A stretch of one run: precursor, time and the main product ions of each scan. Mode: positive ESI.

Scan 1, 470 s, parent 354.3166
strong (>30%): 105.0735 123.0409 133.1051 313.2841 320.3128 331.3075 354.3142
medium (5-30%): 97.0912 113.1340 121.1028 123.1147 125.1308 147.1097 157.1173 165.1616 183.0591 192.1725 226.1412 241.2053 251.2241 335.1879 352.2942

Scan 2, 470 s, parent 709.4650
strong (>30%): 709.4633
medium (5-30%): 223.1228 239.1179 283.2086 315.2292 371.2594 373.1711 378.2305 407.2312 706.4827 707.4178 707.5090
weak (<5%): 175.0924 185.1212 209.0778 225.1094 227.1534 283.0793 300.1606 377.2346 513.3668 706.4337

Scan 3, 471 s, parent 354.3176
strong (>30%): 354.3142
medium (5-30%): 85.0967 131.0901 147.0789 177.1591 179.0941 190.1051 205.1255 214.1828 217.1963 254.1316 295.3418 307.2683 309.3011 313.2788 320.9783 328.2655 331.3038 332.2977 335.3002 335.3317 336.3507

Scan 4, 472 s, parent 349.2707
strong (>30%): 349.2691
medium (5-30%): 155.1388 177.0887 181.1906 200.0420 331.1952 347.1313

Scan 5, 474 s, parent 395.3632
strong (>30%): 395.3649
medium (5-30%): 83.0837 121.0975 142.0981 147.1136 155.0970 159.1198 161.0956 163.1474 173.1405 201.1642 209.1335 241.1879 245.1857 255.2284 285.2610 321.1165 321.3240 327.2967 346.2810 353.3092 378.2792

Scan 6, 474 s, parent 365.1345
strong (>30%): 98.0567 149.0221 165.0888 166.1616 193.0855 239.1702 243.0992 249.1443 284.2431 338.2952 363.2889
medium (5-30%): 266.2782 277.3333

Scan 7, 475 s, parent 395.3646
strong (>30%): 255.2054 395.3653
medium (5-30%): 101.0624 133.0581 133.0889 133.1027 149.1111 149.1313 161.1367 170.1222 172.1226 181.0812 200.9953 241.2075 243.2112 249.2552 257.2161 329.3066 339.3003 393.2651 393.3073 393.3447

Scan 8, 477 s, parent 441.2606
strong (>30%): 441.2581
medium (5-30%): 95.0853 114.0993 125.1297 135.0748 145.0908 160.0820 177.1320 201.9619 215.1255 227.1767 231.1652 244.2394 296.2662 421.3416 423.3668 439.3571
weak (<5%): 187.1163 201.1577 311.2695 381.3439 409.3278

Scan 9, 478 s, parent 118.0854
strong (>30%): 118.0840
medium (5-30%): 116.9771 118.1189

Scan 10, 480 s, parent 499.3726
strong (>30%): 195.0931 419.3745 497.3551
medium (5-30%): 95.0836 113.0589 119.0829 183.0979 203.1304 207.1453 209.0789 209.1103 209.1501 215.0865 217.1580 227.1373 247.1523 339.1714 361.2399 411.3139 420.3905 457.2666 497.2801

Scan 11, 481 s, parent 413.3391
strong (>30%): 107.0909 109.0974 120.0898 138.1387 143.0732 145.0977 159.1145 161.1278 175.1405 177.1267 225.2281 243.1765 257.1506 275.2809 276.2758 283.2590 375.2884 385.3600 411.1953 411.3651 411.3999 411.4903

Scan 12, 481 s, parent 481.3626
strong (>30%): 479.3362 481.3663
medium (5-30%): 81.0300 97.0991 99.0427 138.0229 151.0760 167.1128 175.1382 207.0974 209.1293 209.1886 217.2007 223.1304 224.1368 227.1273 325.1898 401.3467 442.2937 463.4057 479.2705 479.3698

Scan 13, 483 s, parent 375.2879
strong (>30%): 375.2845
medium (5-30%): 95.0457 111.1149 170.9917 189.1630 200.0002 233.2220 244.0586 277.2277 321.2031 321.3140 323.2352 339.2198 373.2700

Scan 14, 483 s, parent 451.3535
strong (>30%): 451.3511
medium (5-30%): 149.1299 150.1432 175.1567 177.1639 187.1487 189.1653 201.1623 203.1811 204.1833 215.1800 216.1742 261.1867 275.2076 301.2082 391.3367 392.3354 449.3200 449.3446
weak (<5%): 202.1636 207.0984 329.2502

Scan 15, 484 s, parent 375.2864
strong (>30%): 375.2820
medium (5-30%): 95.0849 257.2238 263.0431 280.1658 321.2170
weak (<5%): 373.1924

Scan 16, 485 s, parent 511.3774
strong (>30%): 191.1775 203.1814 204.1816 215.1795 263.1977 451.3592 511.3849
medium (5-30%): 107.0868 175.1545 201.1649 241.1958 256.2642 261.1856 387.3139 391.3311 449.3694 452.3556 453.3502 453.3742 454.3729 469.3621 509.3555

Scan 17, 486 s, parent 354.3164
strong (>30%): 307.2645 314.2921 331.2990 332.3020 354.3121
medium (5-30%): 95.0820 165.0884 167.1089 167.1767 177.1193 195.0991 221.1434 230.1337 258.2343 261.2619 313.2933 324.3117 335.2931 337.3205 339.2463

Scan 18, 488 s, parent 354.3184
strong (>30%): 331.3009 354.3160
medium (5-30%): 95.0149 96.0522 97.0447 113.0768 113.0967 126.0956 131.0799 155.1411 208.2165 246.9539 313.3063 314.2850 314.3275 321.2737 324.3178 330.2828 332.3014 339.3223 350.3125
weak (<5%): 349.3027

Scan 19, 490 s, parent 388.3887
strong (>30%): 296.3254 388.3895
medium (5-30%): 91.0547 107.0672 107.0848 111.1137 182.1089 189.1147 255.1147 350.3338 369.3844 370.3202 386.2506 386.3428 386.3628
weak (<5%): 157.1211 292.2568 331.2563 355.2154 371.2289 386.2855 386.7541

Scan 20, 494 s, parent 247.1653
strong (>30%): 124.0844
medium (5-30%): 193.1197 200.0382

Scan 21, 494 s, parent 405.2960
strong (>30%): 405.2985
medium (5-30%): 167.0675 213.1021 257.2203 279.2353 295.2397 312.1834 319.1468 326.0670 344.1905 345.3115 365.1375 367.2326 377.1231 403.2737 403.3686
weak (<5%): 197.8671 291.0195 403.2081

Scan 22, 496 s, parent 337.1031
strong (>30%): 111.1138 165.0882 277.1289 298.3123 335.1801 335.3311
medium (5-30%): 173.1345 221.1171 224.2053 241.2136 283.2588

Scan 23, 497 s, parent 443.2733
strong (>30%): 443.2715
medium (5-30%): 121.0985 135.1135 139.0755 145.0981 163.1460 165.1543 201.1222 220.1384 231.2070 241.1938 297.1772 318.2506 423.3623 425.3782 427.3485 440.3640 441.3713
weak (<5%): 143.0704 175.1401 297.2550 399.3633

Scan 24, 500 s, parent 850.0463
strong (>30%): 807.9933 850.0430
medium (5-30%): 159.1127 173.1520 175.1507 195.1058 227.9227 251.1666 255.1195 297.1223 338.1531 359.9386 437.1891 460.3482 522.3518 533.3593 563.9623 655.9846 675.9715 808.9866 831.7095 847.5703

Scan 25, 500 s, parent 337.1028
strong (>30%): 337.0993
medium (5-30%): 86.0612 112.0813 159.1134 179.1409 253.0880 335.1624 335.2250
weak (<5%): 211.1298 263.0263 275.1964

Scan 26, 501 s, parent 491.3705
strong (>30%): 235.1297 491.3672
medium (5-30%): 95.0821 115.0728 175.0951 177.1111 191.1033 217.1167 489.3599
weak (<5%): 93.0651 101.0603 174.1421 176.1239 189.0885 193.1277 233.1268 277.1403 351.2744 431.3696 488.3534 488.4376 489.3040

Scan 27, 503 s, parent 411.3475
strong (>30%): 411.3448
medium (5-30%): 95.0877 129.0896 131.0863 138.0633 147.1188 155.0654 163.1103 165.0939 175.1453 181.0757 189.1244 191.1753 217.1994 239.0822 264.2844 268.1751 275.2726 289.1906 363.2951 394.3410 409.1857

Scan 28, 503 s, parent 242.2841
strong (>30%): 242.2867
medium (5-30%): 141.0709 183.0973 200.1904
weak (<5%): 197.1302 223.1244

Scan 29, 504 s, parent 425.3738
strong (>30%): 95.0856 108.0882 110.1065 119.0864 141.0911 150.1290 161.1310 163.1669 165.1219 173.1300 177.1650 189.1657 203.1791 211.1323 213.0061 219.1825 231.2022 255.2049 267.2117 272.2515 327.2702 423.3612

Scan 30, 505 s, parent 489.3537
strong (>30%): 233.1145 489.3509
medium (5-30%): 191.1858 234.1194 235.1298 473.3426 487.3215
weak (<5%): 95.0819 121.0988 149.0923 154.1260 203.0992 209.1072 211.2050 215.1720 222.1542 361.1981 417.2462 427.2858 474.3132 487.3986

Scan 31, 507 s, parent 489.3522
strong (>30%): 233.1173 235.1314 473.3152 489.3509
medium (5-30%): 97.0658 163.0806 170.1213 178.1684 205.1342 214.1494 217.1236 234.1166 249.0618 263.2328 273.1030 319.2346 361.1938 385.3391 417.2503 451.3264 486.3866 487.3251

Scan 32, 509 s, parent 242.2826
strong (>30%): 242.2842
medium (5-30%): 207.0585

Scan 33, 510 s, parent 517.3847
strong (>30%): 233.1153 261.1486 515.3671 517.3904
medium (5-30%): 107.0831 109.0994 167.0314 169.1164 207.0678 215.1335 229.1650 235.1295 262.1431 279.1936 314.9908 361.1951 405.1852 473.3080 474.3572 515.3289 515.3993 515.4910

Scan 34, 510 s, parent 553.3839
strong (>30%): 553.3837
medium (5-30%): 101.0983 115.1102 123.0420 139.1066 169.1016 173.1541 193.1389 213.1069 233.2041 248.9910 249.2151 273.1620 283.1580 295.1900 298.3412 313.1934 445.3124 536.3176 550.6170 551.4121 551.6234

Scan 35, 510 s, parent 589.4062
strong (>30%): 589.4091
medium (5-30%): 97.0611 108.0932 119.0875 125.1355 158.0872 180.0650 255.1266 279.1213 288.2600 289.1337 292.2171 315.2706 333.1612 334.1727 335.9911 409.3473 411.3755 516.3145 545.4485 586.3992 587.4101

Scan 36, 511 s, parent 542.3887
strong (>30%): 81.0288 115.1094 117.0897 173.1546 231.1960 233.1764
medium (5-30%): 101.0943 167.1020 174.1546 175.1317 176.1430 249.2085 282.2581 291.2174 312.2188 347.2735 387.2639 427.3038 429.2902 445.3198 485.3504 503.3676

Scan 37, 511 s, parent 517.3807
strong (>30%): 233.1155 235.1283 261.1472 515.3323 515.3679 517.3868
medium (5-30%): 93.0679 111.1184 127.0734 133.0821 196.1389 217.1466 234.1170 240.1142 243.1691 261.1834 262.1444 263.1641 263.2056 275.2888 317.2073 347.2569

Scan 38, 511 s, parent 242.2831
strong (>30%): 242.2836
weak (<5%): 169.0826

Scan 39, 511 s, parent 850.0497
strong (>30%): 808.0016
medium (5-30%): 109.0630 133.0870 157.1243 175.9898 217.1873 235.0911 259.2470 263.9343 273.1582 317.1748 365.1175 377.1556 425.3535 431.9485 461.2504 475.2456 533.3841 551.4351 809.0237 847.5955 850.0392

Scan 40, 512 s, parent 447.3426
strong (>30%): 147.1138 161.1012 166.0973 183.0663 189.9986 193.1414 194.0733 216.1401 226.1624 257.1379 280.2776 289.1908 311.3000 327.2870 333.2726 400.2351 403.2368 415.3672 428.2800 445.2421 445.3137 445.3618

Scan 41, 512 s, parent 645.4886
strong (>30%): 645.4800
medium (5-30%): 88.0429 101.0927 123.0421 133.0953 163.1439 179.1397 217.1354 219.2122 221.1950 230.1423 233.1726 317.1701 347.2152 364.2165 385.3286 413.2673 609.4471 625.4632 642.4648 643.4045 643.4618

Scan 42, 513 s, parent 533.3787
strong (>30%): 533.3776
medium (5-30%): 115.1132 117.0888 173.1551 175.1365 251.1281 361.2464
weak (<5%): 101.0647 107.0847 118.0824 151.1425 157.0891 191.1437 210.1803 220.2143 223.0985 233.1763 244.2068 266.2405 275.1254 299.2911 531.3808

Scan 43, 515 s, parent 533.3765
strong (>30%): 533.3786
medium (5-30%): 175.1286 193.1252 212.1359 249.1089 266.2462 267.0907 280.2582 414.2649 531.3599
weak (<5%): 97.0644 106.9986 109.0926 110.0674 117.0872 159.1165 227.1673 250.1801 279.2548 282.2647 319.1777 321.2329

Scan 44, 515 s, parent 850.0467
strong (>30%): 808.0009 850.0455
medium (5-30%): 109.1029 215.1120 228.9097 242.1971 245.9389 251.1564 268.0834 317.9343 345.2025 420.3197 441.9935 540.4004 549.4042 563.9766 589.4108 675.9453 675.9736 809.0055 809.9923 847.6039

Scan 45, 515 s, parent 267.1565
strong (>30%): 267.1541
medium (5-30%): 111.0782 149.1350 243.0659 251.1301

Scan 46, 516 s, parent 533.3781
strong (>30%): 533.3815
medium (5-30%): 531.3667
weak (<5%): 111.0876 123.0791 183.2126 188.1198 193.1192 195.0932 223.1216 227.1791 229.1292 259.1652 264.1542 278.2485 282.2802 296.2524 298.2487 307.2615 331.1820 361.1808 373.1922 531.3041

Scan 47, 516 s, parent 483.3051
strong (>30%): 483.3022
medium (5-30%): 85.0655 98.9855 109.0976 133.1085 137.1306 151.0746 165.1403 190.0957 195.1357 200.1325 219.1706 239.2230 267.2631 296.3366 369.3239 370.2287 426.3321 467.1736 480.3999 481.3242 481.3609

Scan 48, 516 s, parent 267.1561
strong (>30%): 267.1535
medium (5-30%): 86.0672 99.0404 129.0903 147.1202 164.1136 169.0433 209.1191 209.1934 228.2288 232.1354 233.2304 239.1450 249.1475
weak (<5%): 109.0973

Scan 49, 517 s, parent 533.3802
strong (>30%): 533.3797
medium (5-30%): 280.2619 296.2612 531.3531 531.3920
weak (<5%): 117.0910 124.1244 159.0881 163.1160 173.1566 175.1098 207.0924 252.2727 268.2274 275.1280 281.2636 298.2697 305.2435 313.2329 414.3811 530.4029 531.3099

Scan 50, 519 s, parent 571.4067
strong (>30%): 115.1114 117.0913 173.1524
medium (5-30%): 81.0279 115.0754 157.1129 159.1349 174.1566 175.1344 214.1554 231.1918 233.1744 289.2377 291.2129 301.2178 347.2747 371.2507 387.2707 429.2824 485.3412 487.3175 571.4033

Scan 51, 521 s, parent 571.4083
strong (>30%): 115.1112 117.0886 173.1524 175.1320
medium (5-30%): 81.0305 174.1586 176.1364 214.1567 231.1925 232.2002 233.1720 243.1729 249.2032 250.2138 289.2339 291.2168 347.2751 387.2755 429.2753 485.3432 487.3241 543.3865

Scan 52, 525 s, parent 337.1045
strong (>30%): 337.1065
medium (5-30%): 95.0845 126.0301 205.1906 210.1519 222.1191 227.1976 251.2371 303.1930 335.1882 335.2151 335.3076
weak (<5%): 150.1006 226.2193 321.3020 335.1421 335.2808

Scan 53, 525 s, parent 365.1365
strong (>30%): 365.1312
medium (5-30%): 113.0594 125.1315 191.1032 205.1153 243.0981 260.1745 261.1611 301.2813 304.2448 307.1522 336.1621 348.3316 363.1679 363.2246 363.2480
weak (<5%): 349.1919

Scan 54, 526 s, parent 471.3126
strong (>30%): 101.0723 131.0890 132.1015 141.0910 173.1330 197.0778 227.1273 233.1136 252.2668 296.2965 301.2424 395.3268 411.3381 427.3592 435.2805 469.3827
medium (5-30%): 215.1024 249.1387 256.2335 311.1705 434.4495 455.3540

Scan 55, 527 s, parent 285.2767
strong (>30%): 257.2453 285.2733
medium (5-30%): 97.0636 224.2175 235.2115 243.1422 258.2511 259.8918
weak (<5%): 267.1873

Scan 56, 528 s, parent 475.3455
strong (>30%): 149.0580 163.0718 295.2578 309.2816 475.3455
medium (5-30%): 98.9731 105.0346 121.1050 137.1264 157.0844 159.1234 165.0910 175.0949 194.1256 217.1164 219.1413 240.2711 296.2751 441.3904 457.3616 472.3365 473.3593

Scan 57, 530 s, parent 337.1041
strong (>30%): 337.1052
medium (5-30%): 95.0851 124.0830 149.1343 161.1350 171.1368 249.1441 250.1845 320.2533 321.3141 323.3246
weak (<5%): 167.1368 335.1590 335.1915 335.2823

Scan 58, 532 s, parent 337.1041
strong (>30%): 337.1048
medium (5-30%): 93.0640 109.0991 159.1094 170.1462 279.1128 296.1873 321.3095 335.1925 335.3109
weak (<5%): 135.1121 156.1353 254.1300 265.2401 279.0899 303.2998 335.1437

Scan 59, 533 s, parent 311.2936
strong (>30%): 97.0604 109.0997 123.1137 138.1373 163.1461 177.1606 205.0974 247.2394 255.1156 265.2524 270.2747 295.2778 311.2976
medium (5-30%): 83.0457 111.1152 139.1067 181.1512 184.1355 209.1544 245.2205 265.1339 293.1741

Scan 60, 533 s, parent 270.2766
strong (>30%): 270.2757
medium (5-30%): 99.0395 123.0813 175.1098 179.1730 187.0881 209.1160 209.2286 213.1520 215.1435 223.2399 238.2231
weak (<5%): 195.1303

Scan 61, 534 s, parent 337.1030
strong (>30%): 337.1007
medium (5-30%): 99.0413 121.0988 125.0975 149.1363 159.1244 179.1110 186.9479 195.1161 263.2397 335.1408 335.3277
weak (<5%): 169.1185 296.2644 297.3244

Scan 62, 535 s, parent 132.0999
strong (>30%): 86.0937 132.1028

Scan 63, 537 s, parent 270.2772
strong (>30%): 111.1166 233.9782 270.2745
medium (5-30%): 123.0792 135.1123 173.0983 189.1277 209.1563 209.1939 233.1496 251.1525

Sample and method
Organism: Homo sapiens
Acquired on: maXis
Preparation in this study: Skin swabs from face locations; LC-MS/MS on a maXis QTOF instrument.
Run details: treatment: Colgate facial cleanser; time: day 1, 0 hours after first use; material: facial skin swab
Dataset: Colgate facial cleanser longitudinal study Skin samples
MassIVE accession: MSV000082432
